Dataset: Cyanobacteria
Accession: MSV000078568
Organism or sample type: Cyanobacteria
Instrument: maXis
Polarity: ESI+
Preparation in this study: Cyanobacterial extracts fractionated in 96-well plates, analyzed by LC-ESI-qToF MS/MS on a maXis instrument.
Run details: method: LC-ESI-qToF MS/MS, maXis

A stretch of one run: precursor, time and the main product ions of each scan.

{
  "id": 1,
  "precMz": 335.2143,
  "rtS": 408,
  "msms": [[97.1038,3],[186.0816,4],[207.1387,4],[234.1582,7],[235.1294,11],[247.1650,4],[261.1498,4],[273.1855,6],[275.1583,12],[291.1932,9],[318.2219,5],[319.2209,5],[322.3116,100],[323.3141,17],[324.3136,7],[332.2390,4],[333.2010,7],[335.2185,16]]
}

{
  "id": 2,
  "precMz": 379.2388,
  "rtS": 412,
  "msms": [[146.1714,59],[193.0871,57],[205.1089,61],[206.9755,50],[226.1735,49],[233.1516,58],[248.1754,70],[251.1251,49],[273.2244,58],[279.1675,61],[291.1610,100],[301.1381,50],[310.1309,55],[314.9054,53],[336.1723,53],[359.2837,51],[376.2903,52],[377.3264,59]]
}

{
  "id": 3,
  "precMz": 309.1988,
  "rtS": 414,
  "msms": [[95.0826,10],[109.1011,8],[137.0912,9],[137.1354,8],[149.0926,9],[151.1116,10],[153.0901,8],[175.0377,8],[175.0614,8],[185.1083,8],[220.1764,8],[221.1534,10],[265.0973,9],[268.1880,8],[277.2163,8],[290.1891,10],[307.1503,21],[307.2244,100]]
}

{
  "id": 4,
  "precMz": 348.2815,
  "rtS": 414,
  "msms": [[153.0359,8],[156.1415,8],[189.0446,7],[197.1253,8],[206.1174,7],[241.1924,7],[259.1519,8],[270.3010,6],[283.1697,7],[298.8545,10],[309.2058,11],[309.6719,8],[310.2080,7],[330.2468,6],[332.2173,7],[345.2389,8],[346.2406,8],[348.2860,100]]
}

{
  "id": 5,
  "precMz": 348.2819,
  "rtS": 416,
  "msms": [[120.0963,3],[160.1536,3],[163.1141,4],[163.1497,3],[177.1558,3],[215.0851,3],[242.2165,3],[272.2908,3],[276.1998,4],[290.2781,3],[307.2493,3],[308.2374,4],[309.2071,3],[312.2479,4],[321.2235,3],[323.1884,4],[333.2119,3],[348.2870,100]]
}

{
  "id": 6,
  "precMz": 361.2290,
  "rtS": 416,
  "msms": [[97.8584,15],[105.0726,16],[111.0451,16],[120.0505,22],[141.0743,18],[158.9644,16],[193.0797,43],[207.9875,16],[213.1804,20],[219.1469,20],[277.1964,20],[293.1419,17],[304.0481,20],[307.1537,17],[315.1606,28],[323.1895,16],[328.2611,28],[359.2216,100]]
}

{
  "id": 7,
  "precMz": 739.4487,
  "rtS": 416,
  "msms": [[109.1032,8],[150.1370,8],[288.1527,14],[317.2060,10],[329.2011,9],[361.2282,9],[377.2251,15],[425.1787,8],[428.2664,8],[445.2150,11],[464.2322,8],[516.3398,8],[517.3353,8],[612.3619,32],[613.3675,17],[627.3707,10],[737.4956,9],[739.4569,100]]
}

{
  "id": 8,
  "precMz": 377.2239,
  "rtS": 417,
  "msms": [[105.0685,3],[123.0985,3],[142.9455,3],[169.0025,3],[174.1040,3],[213.0902,3],[241.1428,3],[255.0829,3],[279.1544,3],[291.1661,3],[307.2262,5],[319.2241,5],[335.2202,5],[349.6831,4],[367.2076,3],[374.2948,4],[375.2535,5],[377.2290,100]]
}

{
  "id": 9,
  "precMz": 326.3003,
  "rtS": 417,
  "msms": [[119.0854,7],[119.0990,5],[123.1206,5],[144.1450,6],[184.1740,7],[189.1606,7],[217.0892,5],[237.1814,5],[269.1665,5],[275.2644,4],[278.1697,6],[285.2831,5],[287.1590,5],[294.2199,5],[294.2795,100],[295.2817,18],[315.0959,5],[326.3045,11]]
}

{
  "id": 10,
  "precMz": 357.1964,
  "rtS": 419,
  "msms": [[126.1089,46],[135.0110,41],[155.1060,56],[191.0667,46],[193.0526,46],[217.2006,41],[221.9844,48],[231.9628,41],[258.8957,42],[265.2599,59],[273.1399,55],[279.2079,49],[288.9220,100],[293.2080,66],[297.1779,84],[305.2221,47],[317.2086,43],[355.2797,68]]
}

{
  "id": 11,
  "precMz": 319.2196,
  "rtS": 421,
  "msms": [[107.0485,4],[133.0134,4],[157.0901,4],[162.9945,4],[176.1478,4],[214.7932,4],[220.7436,5],[249.0852,5],[252.8816,4],[261.1317,4],[263.1903,4],[265.1489,4],[266.2519,4],[279.1314,4],[290.1888,4],[311.1935,4],[317.2097,100],[317.3032,5]]
}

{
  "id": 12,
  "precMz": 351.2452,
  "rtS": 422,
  "msms": [[60.0188,6],[111.0409,7],[132.0922,6],[145.0976,6],[146.0654,6],[147.1136,6],[212.1528,7],[217.1947,6],[229.0830,7],[241.8881,7],[264.9771,6],[291.1695,6],[307.2736,8],[320.2893,8],[343.7314,7],[349.1833,23],[349.2896,6],[351.2499,100]]
}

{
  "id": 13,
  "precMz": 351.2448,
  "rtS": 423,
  "msms": [[101.1239,6],[127.0336,6],[135.1197,6],[151.0454,6],[155.1035,6],[177.1106,6],[189.1621,6],[222.9759,6],[226.2151,6],[236.1985,6],[238.2523,6],[245.1898,6],[274.8748,6],[292.1926,6],[295.1634,7],[349.1812,16],[349.2647,6],[351.2491,100]]
}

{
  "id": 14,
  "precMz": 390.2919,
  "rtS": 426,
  "msms": [[123.0456,30],[137.0608,29],[219.1085,24],[234.1475,30],[248.0436,32],[291.1730,29],[300.1253,25],[321.2369,100],[322.2405,47],[323.2456,24],[336.9097,29],[350.9983,36],[352.0394,28],[358.2092,27],[370.3686,30],[388.0996,31],[388.2218,24],[388.2637,57]]
}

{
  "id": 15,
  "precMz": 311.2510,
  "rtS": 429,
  "msms": [[132.9583,4],[134.1060,4],[161.1348,4],[164.1171,4],[178.1266,4],[179.1774,4],[190.0831,4],[193.1633,4],[214.1375,4],[229.0710,5],[236.2077,4],[241.9501,5],[251.2006,4],[293.2442,4],[308.3177,4],[309.1282,4],[309.2047,10],[311.2544,100]]
}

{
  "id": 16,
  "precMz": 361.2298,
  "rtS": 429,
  "msms": [[119.0450,8],[158.9582,10],[161.1424,10],[179.1481,7],[209.0508,7],[212.1905,7],[221.0818,11],[222.0882,8],[227.1261,8],[275.1225,8],[281.1502,8],[286.3097,7],[328.2711,8],[329.1804,9],[333.2366,8],[343.2216,8],[359.2211,22],[361.2350,100]]
}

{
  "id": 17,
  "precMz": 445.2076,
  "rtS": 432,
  "msms": [[183.1393,6],[300.2589,6],[301.2675,7],[302.7894,6],[308.2477,8],[311.2539,8],[340.1427,100],[341.1472,20],[342.1538,6],[373.7698,5],[376.3214,6],[399.2232,6],[430.0886,5],[438.6960,5],[443.2449,11],[443.2969,8],[443.3353,5],[445.2046,5]]
}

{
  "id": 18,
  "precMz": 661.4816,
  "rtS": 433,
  "msms": [[253.1875,14],[271.1902,15],[311.2556,10],[327.2206,32],[328.2250,9],[329.2293,9],[345.2323,17],[346.2261,10],[357.1159,9],[369.2409,7],[371.1607,9],[373.1736,10],[373.2265,100],[374.2273,45],[374.3042,8],[376.3110,8],[571.1561,7],[661.4905,20]]
}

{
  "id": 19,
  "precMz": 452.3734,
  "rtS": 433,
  "msms": [[138.1089,5],[164.1152,23],[173.1208,18],[174.1144,5],[182.1257,5],[210.1359,5],[215.0704,5],[217.0803,4],[289.1996,4],[308.2475,100],[308.7497,37],[309.2540,16],[312.7367,4],[327.2231,14],[371.1694,4],[401.6887,5],[422.2451,7],[452.3743,4]]
}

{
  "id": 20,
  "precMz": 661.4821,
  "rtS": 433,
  "msms": [[101.0579,9],[184.0697,13],[229.8337,11],[309.0815,11],[309.2116,9],[327.2213,34],[329.2227,17],[345.2306,16],[347.2384,12],[361.2358,26],[362.2361,27],[369.2431,12],[373.2248,100],[374.2307,26],[374.3018,12],[376.3136,12],[376.9124,9],[471.3519,11]]
}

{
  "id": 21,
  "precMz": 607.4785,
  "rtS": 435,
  "msms": [[200.9467,6],[201.0511,6],[220.1408,7],[268.9510,7],[287.8575,6],[298.2489,7],[311.2552,100],[312.2576,44],[313.2490,6],[319.0901,7],[319.2221,29],[320.2267,23],[321.1841,8],[321.2350,8],[462.7708,11],[522.2266,6],[561.1356,8],[605.4322,11]]
}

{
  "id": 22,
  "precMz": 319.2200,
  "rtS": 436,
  "msms": [[113.0867,1],[125.0940,1],[135.0434,1],[145.1043,1],[151.0063,1],[151.1188,1],[161.8429,1],[189.0882,1],[195.9003,1],[245.1836,1],[260.9107,1],[261.8599,1],[287.1982,17],[288.2004,4],[307.8879,1],[317.0941,1],[317.2090,10],[319.2245,100]]
}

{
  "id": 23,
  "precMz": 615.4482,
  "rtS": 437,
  "msms": [[122.9506,5],[199.0720,5],[205.1212,4],[226.9474,4],[245.0371,5],[287.1994,6],[297.2324,5],[317.2047,13],[319.2235,100],[319.2892,4],[320.2262,26],[321.2383,5],[327.1707,4],[347.2829,4],[551.3065,4],[612.4308,4],[613.3452,7],[613.4508,5]]
}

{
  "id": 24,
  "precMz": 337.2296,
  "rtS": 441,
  "msms": [[110.0341,22],[149.0937,49],[153.0555,7],[194.1295,19],[195.1269,9],[209.1136,10],[223.1230,28],[235.1316,6],[249.1422,13],[263.1620,46],[264.1684,10],[303.1936,44],[304.1955,6],[319.2240,11],[320.2284,10],[321.2412,8],[335.2175,26],[337.2345,100]]
}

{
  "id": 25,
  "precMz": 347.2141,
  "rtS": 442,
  "msms": [[155.0837,79],[171.1725,78],[205.9830,69],[215.2018,71],[242.1700,62],[261.1648,79],[265.1814,58],[282.1824,56],[286.3097,60],[301.2676,58],[304.2806,67],[305.2048,63],[309.1325,63],[309.2484,58],[314.2451,66],[322.7340,56],[345.1300,85],[345.2443,100]]
}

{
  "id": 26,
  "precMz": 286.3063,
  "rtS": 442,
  "msms": [[96.0203,8],[97.0645,6],[137.1214,11],[150.1393,9],[151.0063,7],[155.1035,8],[156.0146,8],[164.1528,6],[166.1709,7],[189.1622,7],[196.0926,8],[200.2082,7],[219.0731,8],[245.9353,8],[257.1437,10],[269.2286,7],[284.3207,14],[286.3090,100]]
}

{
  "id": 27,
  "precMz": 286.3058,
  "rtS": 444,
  "msms": [[125.0962,9],[149.1435,9],[153.1244,8],[175.1481,8],[177.0551,7],[179.8948,7],[180.9856,9],[228.1050,9],[233.2225,6],[234.2236,6],[235.2085,8],[240.1085,7],[240.2072,7],[261.8084,8],[268.2139,6],[268.3149,8],[284.2910,12],[286.3080,100]]
}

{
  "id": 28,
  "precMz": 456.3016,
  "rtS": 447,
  "msms": [[164.1578,7],[171.1777,7],[185.0946,7],[199.0972,23],[216.1006,8],[231.0875,21],[242.1139,13],[301.6960,7],[319.2236,14],[342.1759,7],[381.2953,7],[392.2982,10],[424.2808,9],[438.3015,9],[441.2384,7],[454.2261,8],[454.2959,10],[456.3073,100]]
}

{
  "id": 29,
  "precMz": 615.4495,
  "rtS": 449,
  "msms": [[319.2239,100],[320.2274,18],[321.2393,50],[322.2419,4]]
}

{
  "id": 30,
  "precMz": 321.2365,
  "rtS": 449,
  "msms": [[319.2251,33],[321.2411,100]]
}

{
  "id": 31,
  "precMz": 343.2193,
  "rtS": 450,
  "msms": [[97.1037,5],[130.1255,6],[156.1339,4],[175.1479,5],[187.0684,5],[197.1755,6],[199.2137,7],[217.1566,5],[263.2373,4],[278.2178,5],[283.0925,5],[304.2637,9],[308.2722,5],[314.2274,5],[323.2204,5],[326.2619,5],[341.2370,5],[343.2233,100]]
}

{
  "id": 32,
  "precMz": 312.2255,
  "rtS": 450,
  "msms": [[125.0962,4],[195.1350,6],[197.1196,5],[215.0150,6],[215.1843,6],[229.8186,5],[232.0780,5],[241.1737,6],[251.1998,8],[275.8128,5],[277.2393,5],[279.1980,5],[290.2194,5],[292.2314,7],[293.2245,5],[304.7216,5],[310.2462,5],[312.2290,100]]
}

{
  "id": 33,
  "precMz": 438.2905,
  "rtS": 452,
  "msms": [[125.1452,85],[133.1053,80],[159.9420,63],[178.0284,100],[184.1347,98],[195.1712,62],[198.0877,89],[214.0269,75],[217.0775,80],[221.0809,62],[273.1618,69],[309.7523,77],[313.7831,78],[318.2418,77],[319.2503,88],[347.0643,72],[379.2230,97],[383.1951,68]]
}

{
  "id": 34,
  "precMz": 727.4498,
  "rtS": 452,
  "msms": [[226.9505,4],[232.1297,6],[237.0927,3],[294.9380,4],[314.8485,4],[321.2357,6],[328.2279,3],[347.2514,3],[380.2430,3],[388.3192,3],[430.9106,6],[432.2337,4],[496.3306,4],[504.3053,7],[724.9735,4],[725.3878,5],[725.4360,9],[727.4598,100]]
}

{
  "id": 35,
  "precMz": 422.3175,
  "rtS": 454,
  "msms": [[103.0504,5],[110.1012,6],[136.0751,6],[164.1037,8],[165.1119,25],[180.0959,8],[197.1015,9],[208.1295,28],[220.1388,6],[234.1414,7],[234.1627,6],[263.2013,17],[390.2968,13],[391.3031,6],[404.3175,12],[419.2578,12],[420.3145,11],[422.3238,100]]
}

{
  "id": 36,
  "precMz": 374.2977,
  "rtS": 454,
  "msms": [[107.0506,5],[133.9654,6],[135.1220,6],[162.9641,9],[169.0956,5],[173.0080,5],[207.9960,6],[219.0407,5],[251.1937,5],[255.1338,5],[266.1935,6],[275.7038,6],[293.2493,6],[304.3092,6],[332.3186,6],[353.1642,8],[357.2868,7],[374.3023,100]]
}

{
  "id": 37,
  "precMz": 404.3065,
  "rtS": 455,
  "msms": [[93.0307,30],[97.0273,30],[149.0998,39],[171.1230,32],[229.2231,43],[235.1868,35],[248.1936,48],[250.1796,46],[257.1957,35],[264.1852,41],[265.1943,41],[266.7003,31],[267.1644,100],[285.1756,81],[343.2519,33],[362.3056,31],[365.2676,65],[386.3097,32]]
}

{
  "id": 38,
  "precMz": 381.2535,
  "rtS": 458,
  "msms": [[154.0347,6],[159.1100,6],[167.0688,9],[168.0750,7],[183.1179,6],[195.1185,7],[212.1704,6],[215.0567,6],[228.0842,5],[235.2060,7],[255.2389,6],[263.1972,100],[264.2013,13],[308.0628,6],[349.2288,25],[350.3077,18],[363.2519,20],[364.2431,6]]
}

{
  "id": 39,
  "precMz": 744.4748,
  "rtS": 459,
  "msms": [[153.0777,4],[291.1358,5],[320.1970,3],[365.2654,8],[381.2655,6],[382.2665,3],[385.2740,3],[403.4381,4],[404.3133,100],[405.3151,13],[406.3296,7],[420.2822,4],[427.2457,4],[517.3625,5],[559.3224,3],[644.4483,4],[741.4819,5],[744.4826,30]]
}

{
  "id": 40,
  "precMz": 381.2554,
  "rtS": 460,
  "msms": [[167.0675,12],[193.0834,4],[231.1691,5],[263.1974,100],[264.2020,10],[333.2415,6],[349.2334,16],[350.2349,4],[363.2501,19],[364.2531,3]]
}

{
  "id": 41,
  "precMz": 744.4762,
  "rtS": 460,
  "msms": [[263.1930,61],[276.1922,61],[365.2646,53],[381.2592,92],[382.2641,100],[383.2705,57],[385.2438,19],[388.3144,53],[389.1041,19],[389.3183,31],[402.2955,20],[404.3079,37],[406.3314,44],[455.3129,20],[460.1246,20],[531.3329,27],[727.9079,18],[741.4731,43]]
}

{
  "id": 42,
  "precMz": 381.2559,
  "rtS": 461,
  "msms": [[167.0681,8],[231.1712,3],[232.1770,3],[263.1982,63],[264.2024,8],[265.2027,2],[349.2354,11],[350.2331,2],[363.2492,11],[364.2548,2],[381.2613,100]]
}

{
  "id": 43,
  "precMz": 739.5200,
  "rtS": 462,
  "msms": [[263.1983,21],[349.2351,7],[363.2458,3],[381.2609,100],[382.2634,17],[383.2663,3]]
}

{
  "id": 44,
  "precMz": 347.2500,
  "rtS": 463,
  "msms": [[121.1083,4],[207.1502,3],[229.1193,3],[244.1253,4],[255.1717,3],[257.2237,3],[263.1960,7],[266.9183,4],[267.2078,4],[276.1536,4],[278.2512,3],[285.1189,3],[285.2097,3],[295.2218,3],[309.2867,3],[325.2455,3],[341.2307,3],[347.2542,100]]
}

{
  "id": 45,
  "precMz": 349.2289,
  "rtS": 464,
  "msms": [[111.1190,7],[125.1331,10],[142.0832,8],[181.9241,7],[207.1846,9],[245.1776,8],[255.2103,7],[263.9384,7],[264.1669,7],[290.2400,7],[307.2666,8],[310.1554,10],[313.7921,7],[327.0932,7],[334.2301,7],[341.2491,9],[347.1609,7],[347.2549,100]]
}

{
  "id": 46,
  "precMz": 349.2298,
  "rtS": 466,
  "msms": [[55.9874,5],[133.1030,4],[135.0828,6],[147.0775,5],[160.1284,5],[175.0587,6],[175.1166,5],[195.1434,5],[216.0875,5],[246.1820,4],[263.1564,9],[270.1013,4],[270.9164,4],[319.9263,4],[332.2607,5],[347.1909,4],[347.2537,52],[349.2347,100]]
}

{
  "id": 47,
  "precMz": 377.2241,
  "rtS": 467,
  "msms": [[119.0429,20],[127.0741,20],[171.1736,32],[179.0668,69],[195.1184,19],[204.0651,20],[204.1817,21],[205.1212,35],[261.1584,23],[265.2300,21],[303.6803,21],[312.0333,27],[324.1981,23],[326.2584,19],[331.2267,100],[363.2506,30],[375.2066,35],[375.2467,25]]
}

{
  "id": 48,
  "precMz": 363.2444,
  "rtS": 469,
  "msms": [[79.9499,5],[183.1041,5],[217.1889,5],[226.9562,5],[232.1843,5],[233.1821,8],[245.1574,5],[248.2035,5],[275.1572,9],[283.2567,5],[287.2333,5],[305.1736,6],[323.2635,5],[326.2404,5],[343.2228,30],[344.2316,10],[357.2079,5],[361.2336,100]]
}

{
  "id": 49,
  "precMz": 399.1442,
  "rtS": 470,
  "msms": [[149.0577,78],[150.0675,25],[151.0945,24],[153.0235,21],[163.1446,31],[207.8153,21],[213.0816,21],[265.2128,24],[273.0631,22],[319.2228,100],[320.2272,35],[321.2388,26],[332.1881,22],[347.1474,22],[361.2331,57],[380.7788,22],[396.3139,25],[397.2357,81]]
}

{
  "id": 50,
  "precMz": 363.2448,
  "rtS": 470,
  "msms": [[137.0585,8],[153.0531,8],[200.9778,9],[233.1558,8],[234.1019,9],[234.1573,48],[235.1624,10],[275.1596,83],[276.1671,16],[291.2784,8],[299.1942,16],[317.2477,9],[328.2711,8],[345.2484,14],[346.2455,12],[361.1648,15],[361.2329,100],[363.2473,55]]
}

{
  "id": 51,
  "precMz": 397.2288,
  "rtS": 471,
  "msms": [[149.0581,29],[151.1480,26],[189.0391,28],[195.0432,32],[199.0665,26],[205.1983,26],[261.1166,27],[265.2130,52],[268.1488,26],[308.1389,54],[309.2901,27],[319.2250,75],[321.2375,45],[326.1519,25],[347.2794,26],[379.3302,27],[394.2195,33],[397.2321,100]]
}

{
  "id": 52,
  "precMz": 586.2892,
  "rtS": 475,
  "msms": [[122.0959,7],[127.0472,7],[194.1243,8],[196.0955,7],[240.1363,10],[264.2714,8],[272.9348,8],[287.3412,8],[307.2226,71],[344.1451,15],[372.2363,8],[425.3305,7],[429.3131,7],[448.2439,8],[515.3588,7],[529.3599,7],[583.3886,12],[586.2970,100]]
}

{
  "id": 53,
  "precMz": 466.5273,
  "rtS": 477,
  "msms": [[119.0950,11],[132.0740,9],[133.1053,13],[168.1059,8],[183.0640,9],[191.1025,9],[204.1020,9],[242.2814,8],[262.9201,9],[323.0381,10],[326.2188,10],[344.8062,9],[366.7730,9],[369.9894,8],[378.1346,10],[463.2878,19],[464.3442,8],[466.5342,100]]
}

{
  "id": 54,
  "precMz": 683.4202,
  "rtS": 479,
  "msms": [[188.0961,7],[277.9257,5],[306.2431,6],[307.2250,100],[308.2300,15],[309.1989,6],[314.8557,6],[334.0988,6],[343.1265,6],[345.2360,8],[359.0873,6],[373.1737,6],[399.1474,7],[401.1449,14],[419.1875,6],[639.2618,5],[680.4803,8],[683.4271,38]]
}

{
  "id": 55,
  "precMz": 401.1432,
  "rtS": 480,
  "msms": [[97.1018,3],[145.1024,3],[149.0577,16],[149.0828,3],[153.0924,4],[231.0816,3],[265.2210,3],[267.1979,3],[267.2272,5],[287.1951,3],[288.2022,3],[319.2238,26],[320.2304,4],[336.2816,3],[398.8179,3],[399.1504,64],[399.3188,3],[401.1472,100]]
}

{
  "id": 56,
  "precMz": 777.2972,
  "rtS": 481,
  "msms": [[149.0567,5],[319.2242,12],[320.2249,4],[399.1505,100],[400.1537,23],[401.1481,83],[402.1524,19],[403.1501,5]]
}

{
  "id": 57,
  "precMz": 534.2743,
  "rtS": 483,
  "msms": [[134.0968,4],[173.0813,5],[205.1193,10],[231.1422,6],[247.1354,5],[270.1471,5],[288.2089,9],[303.1499,4],[359.1788,6],[392.3300,4],[450.2393,4],[487.1461,5],[487.3262,5],[504.7240,4],[514.7535,4],[531.3590,7],[532.3430,5],[534.2803,100]]
}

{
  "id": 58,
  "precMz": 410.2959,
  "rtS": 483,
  "msms": [[105.0706,53],[147.1112,44],[189.0555,41],[237.2244,37],[246.8445,35],[251.2038,36],[265.2106,81],[271.0900,41],[281.1786,100],[283.1897,37],[299.1763,49],[305.1388,38],[345.2382,54],[346.2453,48],[369.1592,39],[369.3198,53],[389.2885,41],[408.3620,40]]
}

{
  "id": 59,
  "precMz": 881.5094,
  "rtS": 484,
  "msms": [[272.9414,9],[455.2439,9],[467.2689,9],[467.5357,9],[471.3161,8],[534.2830,21],[535.2928,8],[553.3321,9],[555.2670,8],[582.3437,12],[593.3870,12],[683.3911,13],[697.4325,8],[699.3839,8],[809.5054,9],[816.5188,13],[879.6804,9],[881.5206,100]]
}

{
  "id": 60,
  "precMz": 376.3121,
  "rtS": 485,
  "msms": [[102.0910,3],[116.9953,6],[139.1518,3],[158.9618,4],[177.1637,3],[235.1322,4],[238.0159,3],[247.2176,3],[256.8055,4],[265.2137,3],[277.2206,3],[311.2603,3],[326.1433,4],[347.4202,3],[358.0773,4],[360.3066,4],[374.2463,19],[376.3176,100]]
}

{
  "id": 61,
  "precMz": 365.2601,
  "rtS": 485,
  "msms": [[137.1330,6],[139.1072,7],[158.9618,10],[171.1100,4],[199.0243,5],[202.8698,5],[204.0025,5],[231.0876,5],[269.1208,5],[282.1891,7],[287.1927,6],[299.1825,7],[300.1976,5],[323.1990,6],[327.2081,5],[347.2496,7],[363.2533,11],[365.2651,100]]
}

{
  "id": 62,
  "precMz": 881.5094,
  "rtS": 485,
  "msms": [[189.1321,65],[331.1007,49],[340.0587,54],[341.0173,48],[345.2316,46],[353.2017,48],[366.7272,54],[498.1945,54],[552.3212,82],[559.2703,51],[582.3472,67],[607.9472,51],[682.4135,100],[683.3965,60],[719.8271,55],[810.4163,53],[810.5099,52],[879.5001,63]]
}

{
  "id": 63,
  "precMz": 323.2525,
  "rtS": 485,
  "msms": [[121.1016,9],[122.1091,6],[149.1299,6],[151.1105,22],[153.1293,6],[161.1302,10],[163.1163,6],[165.1258,6],[165.8273,7],[179.1419,15],[199.1356,10],[231.2096,6],[241.2065,6],[260.2118,11],[277.0968,6],[277.2164,100],[278.2183,17],[321.2422,22]]
}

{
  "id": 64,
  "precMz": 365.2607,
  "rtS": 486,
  "msms": [[129.0696,1],[158.9618,1],[182.1307,1],[212.8636,1],[226.9512,1],[228.9535,1],[234.9033,1],[299.2052,1],[303.2596,1],[314.6862,1],[317.2547,1],[318.1487,1],[331.2056,1],[335.1838,1],[356.6738,1],[363.1588,3],[363.2481,5],[365.2658,100]]
}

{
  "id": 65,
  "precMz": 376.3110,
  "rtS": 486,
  "msms": [[107.0835,8],[158.0997,6],[166.8797,7],[171.1699,7],[177.1212,6],[178.0921,8],[205.1982,9],[214.9274,8],[226.9612,7],[229.1884,7],[265.2202,9],[286.1548,7],[301.1328,7],[356.3018,7],[364.2311,10],[366.7309,7],[374.3165,7],[376.3153,100]]
}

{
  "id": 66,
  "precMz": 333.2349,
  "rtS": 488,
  "msms": [[129.9847,44],[135.0017,48],[135.1104,49],[151.0992,42],[173.0629,52],[191.1106,54],[226.1013,47],[239.2364,56],[248.1844,44],[253.0870,55],[267.2628,43],[272.8755,42],[290.8842,54],[296.9098,45],[302.1974,47],[309.2408,42],[329.2235,42],[331.2149,100]]
}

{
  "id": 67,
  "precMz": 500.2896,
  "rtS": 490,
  "msms": [[159.0747,43],[193.0774,41],[205.1232,100],[226.9495,42],[238.1448,45],[265.2331,47],[278.1674,43],[283.1158,44],[353.2987,43],[359.2154,46],[394.2677,49],[402.1993,53],[420.6719,55],[436.7138,42],[481.2858,50],[485.3507,47],[497.2840,64],[498.3110,41]]
}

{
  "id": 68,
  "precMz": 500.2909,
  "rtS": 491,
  "msms": [[122.0901,5],[157.0803,5],[157.9371,4],[172.9163,6],[187.1200,5],[191.1051,4],[205.1246,23],[206.1241,4],[215.1492,5],[225.1507,5],[226.9528,12],[245.1165,11],[304.1519,6],[338.1710,5],[360.1877,6],[365.2580,7],[435.3465,5],[500.2970,100]]
}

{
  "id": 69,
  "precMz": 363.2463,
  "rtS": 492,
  "msms": [[363.2519,100]]
}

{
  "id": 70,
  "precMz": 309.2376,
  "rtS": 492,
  "msms": [[109.0997,5],[123.0809,5],[137.0574,5],[147.1145,4],[151.0766,4],[154.0148,3],[203.1769,4],[207.1370,7],[235.2052,26],[236.2090,4],[243.2055,4],[246.2341,3],[263.2011,100],[264.2024,15],[292.2573,3],[307.2216,16],[307.2744,5],[309.2391,4]]
}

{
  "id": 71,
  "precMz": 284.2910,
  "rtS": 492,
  "msms": [[91.9931,2],[102.0900,3],[111.1227,2],[119.9566,2],[130.1209,2],[133.0983,2],[135.1174,2],[171.1803,2],[189.1640,2],[199.1113,2],[203.0484,3],[218.9199,2],[223.0650,2],[228.2344,15],[229.2367,6],[243.2320,4],[282.2759,4],[284.2943,100]]
}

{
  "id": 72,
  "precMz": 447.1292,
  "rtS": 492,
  "msms": [[133.1465,51],[149.0633,38],[168.1032,42],[188.9897,41],[198.0484,52],[207.0011,43],[209.1083,51],[226.9491,43],[265.1035,49],[316.1495,37],[319.2253,100],[320.2258,47],[363.2494,56],[367.3791,44],[369.7290,36],[393.2212,49],[407.2023,40],[445.3548,38]]
}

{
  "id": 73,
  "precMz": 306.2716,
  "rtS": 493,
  "msms": [[95.0902,6],[107.0835,5],[123.0804,10],[129.0629,5],[135.1197,8],[137.1306,6],[147.1248,5],[151.1510,6],[162.8853,5],[165.1692,5],[193.1256,7],[203.1792,10],[221.1883,14],[235.2036,48],[239.1472,7],[263.1996,100],[263.2886,6],[306.2744,5]]
}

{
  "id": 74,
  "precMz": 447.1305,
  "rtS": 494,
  "msms": [[117.0728,59],[149.0596,52],[202.0542,53],[282.2860,52],[287.1387,86],[295.1361,53],[305.1943,53],[319.2228,100],[335.2931,67],[361.0398,59],[379.2189,69],[413.1701,55],[424.6616,56],[424.7559,79],[427.3112,55],[431.2534,52],[445.2401,59],[445.2695,73]]
}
